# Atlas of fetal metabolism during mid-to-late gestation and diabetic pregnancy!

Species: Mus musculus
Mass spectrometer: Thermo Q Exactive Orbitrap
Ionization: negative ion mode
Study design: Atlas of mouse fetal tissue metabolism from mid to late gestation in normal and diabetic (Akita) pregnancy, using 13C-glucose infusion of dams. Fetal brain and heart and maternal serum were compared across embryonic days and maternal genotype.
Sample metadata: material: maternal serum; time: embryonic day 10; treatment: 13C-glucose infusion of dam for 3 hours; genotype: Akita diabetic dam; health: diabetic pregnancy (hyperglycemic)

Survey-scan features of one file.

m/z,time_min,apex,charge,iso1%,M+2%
165.054,3.69,5.2e4,-,-,-
259.919,3.69,1.6e4,-,-,-
158.044,3.69,1.3e4,-,-,-
449.023,3.74,2.8e4,-,-,-
675.291,3.74,2.8e4,-,-,-
411.040,3.74,2.8e4,-,-,-
248.113,3.74,2.5e4,-,-,-
120.995,3.74,2.4e4,-,-,-
112.039,3.74,2.3e4,-,-,-
409.009,3.74,1.9e4,-,-,-
208.974,3.74,1.7e4,-,-,-
178.070,3.74,1.6e4,-,-,-
197.057,3.74,1.6e4,-,-,-
392.030,3.74,1.5e4,-,-,-
172.039,3.74,1.4e4,-,-,-
379.014,3.80,4.2e5,1,17,8
161.007,3.80,2.5e5,-,-,-
164.001,3.80,1.3e5,-,-,-
110.974,3.80,8.9e4,-,-,-
258.920,3.80,8.5e4,-,-,-
210.984,3.80,8.0e4,-,-,-
115.002,3.80,7.6e4,-,-,-
315.001,3.80,5.9e4,-,-,-
370.953,3.80,5.1e4,-,-,-
300.985,3.80,3.1e4,-,-,-
291.082,3.80,2.9e4,-,-,-
180.032,3.80,2.9e4,-,-,-
362.967,3.80,2.8e4,-,-,-
256.154,3.80,2.5e4,-,-,-
422.072,3.80,2.2e4,-,-,-
166.045,3.80,2.0e4,-,-,-
192.012,3.80,1.9e4,-,-,-
85.003,3.80,1.6e4,-,-,-
178.992,3.80,1.6e4,-,-,-
280.902,3.80,1.4e4,-,-,-
277.930,3.80,1.4e4,-,-,-
166.064,3.80,1.4e4,-,-,-
356.028,3.85,4.1e5,1,12,-
174.054,3.85,1.6e5,-,-,-
103.034,3.85,1.6e5,-,-,-
371.034,3.85,1.3e5,1,20,-
182.935,3.85,1.2e5,-,-,-
103.013,3.85,6.4e4,-,-,-
187.998,3.85,6.3e4,-,-,-
400.090,3.85,5.6e4,-,-,-
202.071,3.85,3.6e4,-,-,-
166.029,3.85,3.1e4,-,-,-
130.065,3.85,2.3e4,-,-,-
250.977,3.85,2.3e4,-,-,-
328.106,3.85,1.7e4,-,-,-
271.057,3.85,1.6e4,-,-,-
195.022,3.85,1.5e4,-,-,-
130.049,3.91,4.7e5,1,8,-
103.042,3.91,2.4e5,-,-,-
100.002,3.91,1.4e5,-,-,-
103.032,3.91,1.3e5,-,-,-
72.991,3.91,1.2e5,-,-,-
185.012,3.91,1.2e5,-,-,-
103.024,3.91,1.1e5,-,-,-
147.064,3.91,9.0e4,-,-,-
190.016,3.91,7.2e4,-,-,-
116.958,3.91,5.7e4,-,-,-
175.060,3.91,5.7e4,-,-,-
210.043,3.91,4.3e4,-,-,-
373.052,3.91,4.1e4,-,-,-
184.931,3.91,3.4e4,-,-,-
167.016,3.91,2.7e4,-,-,-
257.923,3.91,2.6e4,-,-,-
210.079,3.91,1.8e4,-,-,-
213.185,3.91,1.5e4,-,-,-
266.009,3.91,1.5e4,-,-,-
297.916,3.91,1.5e4,-,-,-
175.023,3.91,1.2e4,-,-,-
103.049,3.97,5.3e5,1,5,20
103.011,3.97,5.1e5,-,-,-
181.025,3.97,3.6e5,1,7,-
103.067,3.97,2.9e5,1,7,-
105.043,3.97,2.7e5,-,-,-
339.981,3.97,1.4e5,-,-,-
182.987,3.97,1.1e5,-,-,-
120.011,3.97,9.9e4,-,-,-
298.105,3.97,9.9e4,-,-,-
182.954,3.97,8.4e4,-,-,-
353.032,3.97,7.4e4,-,-,-
239.091,3.97,6.7e4,-,-,-
166.039,3.97,4.3e4,-,-,-
295.148,3.97,4.0e4,-,-,-
164.056,3.97,3.6e4,-,-,-
289.139,3.97,2.6e4,-,-,-
166.009,3.97,2.6e4,-,-,-
214.075,3.97,2.5e4,-,-,-
410.040,3.97,1.7e4,-,-,-
222.990,3.97,1.5e4,-,-,-
103.066,4.02,4.4e5,1,5,-
183.041,4.02,3.1e5,1,6,-
103.035,4.02,2.8e5,-,-,-
103.035,4.02,2.8e5,-,-,-
326.123,4.02,1.7e5,1,32,18
215.072,4.02,1.1e5,-,-,-
103.045,4.02,9.1e4,-,-,-
235.071,4.02,5.3e4,-,-,-
177.075,4.02,4.7e4,-,-,-
354.991,4.02,3.6e4,-,-,-
190.070,4.02,3.5e4,-,-,-
225.112,4.02,3.2e4,-,-,-
329.133,4.02,2.5e4,-,-,-
389.047,4.02,2.3e4,-,-,-
372.969,4.02,1.7e4,-,-,-
103.027,4.07,5.2e5,1,5,-
196.027,4.07,3.4e5,1,11,-
292.139,4.07,2.6e5,1,34,18
103.042,4.07,2.5e5,-,-,-
338.035,4.07,1.8e5,1,15,-
147.043,4.07,1.1e5,-,-,-
103.053,4.07,9.5e4,-,-,-
410.085,4.07,8.6e4,-,-,-
103.043,4.07,8.4e4,-,-,-
298.159,4.07,7.2e4,-,-,-
272.964,4.07,7.1e4,-,-,-
133.049,4.07,7.0e4,-,-,-
215.127,4.07,5.2e4,-,-,-
332.143,4.07,4.8e4,-,-,-
355.014,4.07,4.6e4,-,-,-
179.010,4.07,4.0e4,-,-,-
260.058,4.07,3.2e4,-,-,-
288.045,4.07,3.0e4,-,-,-
165.067,4.07,2.6e4,-,-,-
218.995,4.07,2.5e4,-,-,-
392.136,4.07,2.2e4,-,-,-
166.041,4.07,2.0e4,-,-,-
149.044,4.07,1.8e4,-,-,-
89.000,4.13,5.2e5,-,-,-
256.918,4.13,1.0e5,-,-,-
336.071,4.13,9.6e4,-,-,-
164.092,4.13,8.2e4,-,-,-
408.139,4.13,6.6e4,-,-,-
164.014,4.13,6.2e4,-,-,-
351.131,4.13,5.4e4,-,-,-
248.053,4.13,4.4e4,-,-,-
377.104,4.13,4.1e4,-,-,-
203.031,4.13,4.1e4,-,-,-
353.113,4.13,3.6e4,-,-,-
412.101,4.13,3.4e4,-,-,-
375.158,4.13,3.4e4,-,-,-
161.062,4.13,3.2e4,-,-,-
148.060,4.13,3.0e4,-,-,-
274.961,4.13,2.5e4,-,-,-
178.016,4.13,2.4e4,-,-,-
152.070,4.13,2.3e4,-,-,-
342.091,4.13,2.2e4,-,-,-
373.001,4.13,2.2e4,-,-,-
427.110,4.13,2.1e4,-,-,-
394.090,4.13,1.6e4,-,-,-
82.952,4.18,5.5e5,-,-,-
103.051,4.18,3.2e5,-,-,-
103.010,4.18,1.9e5,-,-,-
327.022,4.18,1.9e5,-,-,-
84.950,4.18,1.6e5,-,-,-
92.056,4.18,1.5e5,-,-,-
92.044,4.18,1.2e5,-,-,-
329.038,4.18,1.1e5,-,-,-
90.035,4.18,1.0e5,-,-,-
329.019,4.18,8.1e4,-,-,-
243.061,4.18,7.4e4,-,-,-
164.094,4.18,5.0e4,-,-,-
150.021,4.18,2.8e4,-,-,-
110.023,4.18,2.5e4,-,-,-
203.070,4.18,2.4e4,-,-,-
279.038,4.18,2.2e4,-,-,-
425.118,4.18,2.1e4,-,-,-
200.060,4.23,2.0e5,-,-,-
224.021,4.23,1.0e5,-,-,-
103.030,4.23,8.6e4,-,-,-
184.966,4.23,6.4e4,-,-,-
188.985,4.23,4.9e4,-,-,-
410.155,4.23,4.7e4,-,-,-
337.074,4.23,3.6e4,-,-,-
296.098,4.23,3.5e4,-,-,-
339.081,4.23,2.7e4,-,-,-
215.046,4.23,2.3e4,-,-,-
355.211,4.23,1.7e4,-,-,-
160.060,4.29,5.2e5,1,7,-
199.036,4.29,4.1e5,1,7,-
245.076,4.29,3.3e5,1,11,-
239.038,4.29,1.8e5,-,-,-
206.045,4.29,1.3e5,-,-,-
250.035,4.29,1.2e5,-,-,-
122.966,4.29,9.7e4,-,-,-
188.938,4.29,4.8e4,-,-,-
174.039,4.29,4.6e4,-,-,-
238.042,4.29,4.5e4,-,-,-
102.036,4.29,3.5e4,-,-,-
261.020,4.29,3.1e4,-,-,-
338.077,4.29,3.0e4,-,-,-
166.956,4.29,3.0e4,-,-,-
279.067,4.29,2.7e4,-,-,-
272.017,4.29,2.4e4,-,-,-
200.001,4.29,2.0e4,-,-,-
308.056,4.29,1.9e4,-,-,-
89.018,4.34,2.1e5,-,-,-
